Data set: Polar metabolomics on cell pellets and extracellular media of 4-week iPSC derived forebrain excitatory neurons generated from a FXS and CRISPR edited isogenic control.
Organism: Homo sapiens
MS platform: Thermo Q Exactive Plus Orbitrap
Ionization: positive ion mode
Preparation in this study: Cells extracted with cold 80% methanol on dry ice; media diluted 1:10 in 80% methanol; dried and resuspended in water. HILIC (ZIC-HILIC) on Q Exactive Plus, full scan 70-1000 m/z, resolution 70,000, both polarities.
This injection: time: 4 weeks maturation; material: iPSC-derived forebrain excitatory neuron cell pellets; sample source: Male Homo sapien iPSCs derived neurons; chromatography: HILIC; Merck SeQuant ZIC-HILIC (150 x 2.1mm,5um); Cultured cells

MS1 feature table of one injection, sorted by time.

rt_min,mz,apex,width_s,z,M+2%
7.21,255.101,5.4e5,12,-,-
7.21,247.058,5.2e5,13,-,-
7.21,267.174,5.0e5,29,1,-
7.21,87.045,4.9e5,16,-,-
7.21,136.062,4.3e5,65,-,-
7.21,124.059,1.5e5,52,-,-
7.21,291.022,1.3e5,12,-,-
7.21,121.975,7.8e4,26,-,-
7.21,228.196,7.7e4,48,-,-
7.21,161.096,6.4e4,49,-,-
7.21,195.088,6.2e4,22,-,-
7.21,383.217,5.2e4,35,-,-
7.21,191.093,4.7e4,13,-,-
7.21,147.113,4.3e4,12,-,-
7.21,173.021,4.2e4,7,-,-
7.21,214.943,4.2e4,14,-,-
7.21,286.238,4.1e4,33,-,-
7.21,81.018,3.7e4,14,-,-
7.21,188.071,3.1e4,16,-,-
7.23,127.050,1.8e5,12,-,-
7.23,139.050,1.1e5,53,-,-
7.23,157.134,9.6e4,33,-,-
7.23,116.068,6.4e4,7,-,-
7.23,98.985,5.8e4,13,-,-
7.23,185.129,4.4e4,14,-,-
7.23,292.116,4.0e4,6,-,-
7.26,276.144,7.1e5,10,1,-
7.26,185.056,2.7e5,9,-,-
7.26,203.103,1.7e5,14,-,-
7.26,212.106,1.4e5,19,-,-
7.26,212.087,1.3e5,25,-,-
7.26,142.948,6.2e4,19,-,-
7.26,429.208,5.9e4,14,-,-
7.26,313.176,5.9e4,30,-,-
7.26,227.103,4.5e4,14,-,-
7.26,226.108,3.2e4,12,-,-
7.28,88.113,3.2e5,40,-,-
7.28,239.106,2.5e5,17,-,-
7.28,213.094,1.4e5,17,-,-
7.28,138.055,1.2e5,29,-,-
